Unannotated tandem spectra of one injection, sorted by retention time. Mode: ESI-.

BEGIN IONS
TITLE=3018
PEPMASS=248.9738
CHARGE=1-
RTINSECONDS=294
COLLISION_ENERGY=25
112.9849 100
248.9739 84
180.9120 14
180.9236 7
180.9729 3
END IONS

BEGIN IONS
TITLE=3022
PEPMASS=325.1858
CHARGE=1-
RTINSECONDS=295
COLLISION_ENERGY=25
325.1842 100
189.0078 41
174.9557 15
146.9610 13
256.8613 6
144.9422 6
126.9047 6
147.1728 5
161.8162 5
153.0293 4
END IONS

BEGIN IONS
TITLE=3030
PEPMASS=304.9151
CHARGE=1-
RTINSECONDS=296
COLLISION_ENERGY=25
174.9559 100
146.9608 17
304.9147 4
END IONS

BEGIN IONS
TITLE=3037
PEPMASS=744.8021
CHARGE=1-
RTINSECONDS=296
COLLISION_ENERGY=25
112.9851 100
404.8652 68
472.8490 56
318.3258 50
129.9753 47
126.0321 45
79.9641 43
END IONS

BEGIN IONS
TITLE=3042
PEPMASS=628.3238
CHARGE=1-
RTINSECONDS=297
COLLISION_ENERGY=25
492.3474 100
560.3369 16
174.9559 11
278.9164 11
294.8868 9
196.0365 8
285.0957 7
582.3278 7
606.7866 7
89.8743 7
172.9294 7
112.9852 6
END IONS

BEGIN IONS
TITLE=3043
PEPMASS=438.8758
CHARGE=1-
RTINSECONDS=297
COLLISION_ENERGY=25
174.9563 100
234.9136 68
166.9249 67
96.8718 33
END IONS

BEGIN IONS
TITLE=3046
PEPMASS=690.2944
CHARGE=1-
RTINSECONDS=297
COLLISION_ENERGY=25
622.3066 100
174.9556 23
112.9846 17
492.3497 14
216.1751 11
418.8921 10
376.6775 9
304.9100 9
END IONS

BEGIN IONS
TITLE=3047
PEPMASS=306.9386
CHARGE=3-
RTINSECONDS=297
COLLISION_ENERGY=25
102.9560 100
174.9563 22
260.9326 19
238.8742 18
112.9851 17
176.9599 16
170.9440 16
278.9437 15
214.9264 5
238.9323 5
477.8715 4
883.7307 4
122.4819 4
222.5794 4
76.6559 3
END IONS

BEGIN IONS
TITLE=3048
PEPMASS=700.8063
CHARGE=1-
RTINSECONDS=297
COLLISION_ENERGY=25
304.9164 100
112.9852 94
300.0144 47
86.0468 47
427.5181 46
462.8975 46
179.8355 45
END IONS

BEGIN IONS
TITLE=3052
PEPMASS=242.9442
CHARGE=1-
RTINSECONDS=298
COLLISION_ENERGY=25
174.9559 100
146.9608 26
END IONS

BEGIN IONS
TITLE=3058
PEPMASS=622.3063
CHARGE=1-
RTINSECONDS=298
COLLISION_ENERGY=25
622.3047 100
492.3487 29
304.9163 9
576.3041 8
238.0719 5
497.0221 5
503.7038 4
118.0850 4
END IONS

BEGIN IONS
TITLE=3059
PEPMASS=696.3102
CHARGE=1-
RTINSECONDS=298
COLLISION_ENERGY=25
492.3494 100
112.9849 33
560.3361 20
174.9551 12
278.9156 11
288.9360 11
654.9802 9
308.7273 8
237.9264 8
END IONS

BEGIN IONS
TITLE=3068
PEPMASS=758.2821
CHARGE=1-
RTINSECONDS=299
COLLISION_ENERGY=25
622.3064 100
112.9850 21
174.9560 21
304.9178 18
257.8016 15
678.0056 14
271.8631 14
567.7487 14
97.0104 11
END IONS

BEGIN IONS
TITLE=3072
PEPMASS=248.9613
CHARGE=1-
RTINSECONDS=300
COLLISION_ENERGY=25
112.9849 100
180.9122 15
180.9238 7
180.9726 3
END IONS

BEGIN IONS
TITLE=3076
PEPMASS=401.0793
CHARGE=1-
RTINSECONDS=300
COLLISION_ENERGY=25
112.9848 100
331.1081 63
357.0909 41
313.1013 20
248.9038 15
264.8756 14
264.9413 14
307.0254 12
155.0472 11
274.3105 11
END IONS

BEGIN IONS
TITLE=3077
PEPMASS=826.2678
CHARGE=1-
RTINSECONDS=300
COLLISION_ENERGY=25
622.3005 100
214.0764 60
112.9851 39
174.9563 38
301.9465 28
748.0573 22
418.0384 22
546.1003 22
493.0626 21
200.1173 21
528.3799 21
END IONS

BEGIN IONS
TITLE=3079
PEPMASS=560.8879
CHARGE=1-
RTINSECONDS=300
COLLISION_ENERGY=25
493.3526 100
288.9368 37
492.3473 15
215.0534 14
174.9558 13
278.9157 13
164.9269 7
185.9388 7
END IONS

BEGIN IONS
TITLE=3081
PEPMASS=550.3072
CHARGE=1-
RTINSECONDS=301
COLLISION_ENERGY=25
278.9151 100
492.3487 88
346.9017 31
550.3047 29
174.9560 16
112.9851 10
311.7800 9
414.8917 9
87.9838 8
107.9461 8
END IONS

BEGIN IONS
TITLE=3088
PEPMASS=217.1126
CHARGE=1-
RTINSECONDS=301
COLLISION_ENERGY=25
175.0652 100
146.9608 36
148.9492 28
96.9591 25
159.8600 21
133.0183 15
127.8700 15
217.1134 13
170.8827 12
148.9588 9
154.8978 6
188.0066 6
END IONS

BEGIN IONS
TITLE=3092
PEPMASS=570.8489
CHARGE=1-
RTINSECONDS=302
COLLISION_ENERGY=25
304.9155 100
174.9556 30
434.8743 30
217.9511 8
343.9156 8
85.0483 7
138.9573 7
244.9286 6
END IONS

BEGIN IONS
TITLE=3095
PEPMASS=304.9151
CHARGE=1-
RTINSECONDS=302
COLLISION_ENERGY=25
174.9559 100
146.9608 17
304.9154 3
END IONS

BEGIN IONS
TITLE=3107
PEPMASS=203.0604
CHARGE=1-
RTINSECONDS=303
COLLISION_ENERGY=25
161.0129 100
203.0602 25
118.9657 9
114.9378 7
156.9991 7
158.9976 4
156.9548 2
END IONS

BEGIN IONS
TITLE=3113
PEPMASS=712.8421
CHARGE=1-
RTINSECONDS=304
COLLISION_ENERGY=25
304.9149 100
174.9562 19
372.9040 16
440.8928 12
217.0261 11
112.9850 10
131.9326 8
493.3536 8
135.9687 8
178.9141 8
END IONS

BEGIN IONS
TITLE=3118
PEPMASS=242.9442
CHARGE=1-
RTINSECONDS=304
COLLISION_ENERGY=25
174.9559 100
146.9608 24
END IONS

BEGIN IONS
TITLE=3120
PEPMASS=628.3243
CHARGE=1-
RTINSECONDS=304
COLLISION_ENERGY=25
492.3490 100
288.9369 23
560.3340 17
112.9849 9
549.4321 8
547.9138 7
175.8933 7
140.8151 7
END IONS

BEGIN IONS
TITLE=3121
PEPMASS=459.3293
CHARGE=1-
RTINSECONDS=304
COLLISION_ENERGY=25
459.3288 100
254.9204 7
174.9557 6
322.9070 4
384.7528 3
END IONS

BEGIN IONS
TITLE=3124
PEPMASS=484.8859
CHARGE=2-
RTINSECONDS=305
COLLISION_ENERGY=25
280.9211 100
348.9102 55
216.5408 29
112.9847 26
212.9329 26
76.8803 24
82.1708 23
357.0960 23
261.6939 23
96.7935 22
149.8195 22
115.2660 20
78.6894 20
80.9159 20
END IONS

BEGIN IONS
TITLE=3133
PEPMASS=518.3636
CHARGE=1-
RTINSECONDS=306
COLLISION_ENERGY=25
518.3640 100
196.0378 20
174.9557 16
304.9138 10
503.4981 10
382.8732 9
502.5045 9
END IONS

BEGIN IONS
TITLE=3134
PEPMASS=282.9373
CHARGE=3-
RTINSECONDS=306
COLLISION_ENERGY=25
146.9609 100
213.7169 30
152.9781 21
214.9489 19
174.9556 13
146.9817 12
225.8061 11
190.6038 11
747.0929 11
366.4870 11
111.9158 10
388.1631 9
113.3643 9
124.3041 8
116.8337 8
END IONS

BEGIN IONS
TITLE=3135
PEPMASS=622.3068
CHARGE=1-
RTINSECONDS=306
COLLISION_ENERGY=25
622.3060 100
492.3481 24
304.9153 13
215.9627 11
112.9852 8
196.0386 7
208.9412 7
END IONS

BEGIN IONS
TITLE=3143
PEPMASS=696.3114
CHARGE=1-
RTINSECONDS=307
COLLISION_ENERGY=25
492.3465 100
112.9848 54
288.9384 35
216.1139 21
174.9559 19
688.3988 18
560.3419 16
358.7412 15
252.0502 15
97.0146 13
END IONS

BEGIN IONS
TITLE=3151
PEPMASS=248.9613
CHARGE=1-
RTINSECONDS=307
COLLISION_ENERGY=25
112.9849 100
180.9118 12
180.9231 9
180.9722 3
END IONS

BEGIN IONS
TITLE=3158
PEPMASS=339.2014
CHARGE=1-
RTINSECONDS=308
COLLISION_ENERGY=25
339.2007 100
202.9641 12
288.9036 11
134.9763 9
112.9851 8
270.8898 8
114.9385 8
292.9073 8
110.9608 7
186.9918 7
83.9922 7
END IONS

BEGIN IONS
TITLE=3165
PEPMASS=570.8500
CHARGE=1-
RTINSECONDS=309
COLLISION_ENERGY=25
304.9149 100
434.8721 42
174.9562 35
357.1006 10
112.9848 10
178.8917 9
301.2773 9
425.0250 9
234.7762 8
END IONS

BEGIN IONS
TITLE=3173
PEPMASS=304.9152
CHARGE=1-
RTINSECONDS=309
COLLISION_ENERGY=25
174.9559 100
146.9608 16
304.9156 3
END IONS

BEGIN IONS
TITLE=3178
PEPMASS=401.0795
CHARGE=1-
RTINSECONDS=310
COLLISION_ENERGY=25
112.9851 100
331.1118 74
357.0903 43
313.0994 30
264.9377 26
301.9014 23
264.8759 21
180.9730 21
248.9037 14
333.0012 12
312.7913 12
94.8874 11
END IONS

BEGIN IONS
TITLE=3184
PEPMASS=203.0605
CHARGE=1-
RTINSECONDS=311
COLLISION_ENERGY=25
161.0129 100
203.0607 24
118.9655 9
114.9380 7
156.9991 6
158.9971 5
175.0651 3
184.9501 2
115.9193 2
END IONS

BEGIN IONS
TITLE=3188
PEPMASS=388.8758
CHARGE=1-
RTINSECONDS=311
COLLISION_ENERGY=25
174.9558 100
252.9119 13
184.9503 12
276.8988 10
320.8853 9
163.1877 8
142.0661 8
END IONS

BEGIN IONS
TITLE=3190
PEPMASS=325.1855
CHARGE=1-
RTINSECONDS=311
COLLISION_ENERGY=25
325.1842 100
189.0083 37
174.9562 17
214.0321 14
146.9609 11
126.9046 11
210.9500 6
188.9493 6
104.9534 5
108.9238 5
90.9828 4
121.9446 4
END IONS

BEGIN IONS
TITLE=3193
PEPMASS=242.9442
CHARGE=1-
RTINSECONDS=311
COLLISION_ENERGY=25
174.9559 100
146.9607 26
END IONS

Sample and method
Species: Homo sapiens
Mass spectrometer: ABI Sciex 6600 TripleTOF
Strain: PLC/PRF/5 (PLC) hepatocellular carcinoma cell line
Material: Cultured cells
Genotype: circLARP2 knockout
Sample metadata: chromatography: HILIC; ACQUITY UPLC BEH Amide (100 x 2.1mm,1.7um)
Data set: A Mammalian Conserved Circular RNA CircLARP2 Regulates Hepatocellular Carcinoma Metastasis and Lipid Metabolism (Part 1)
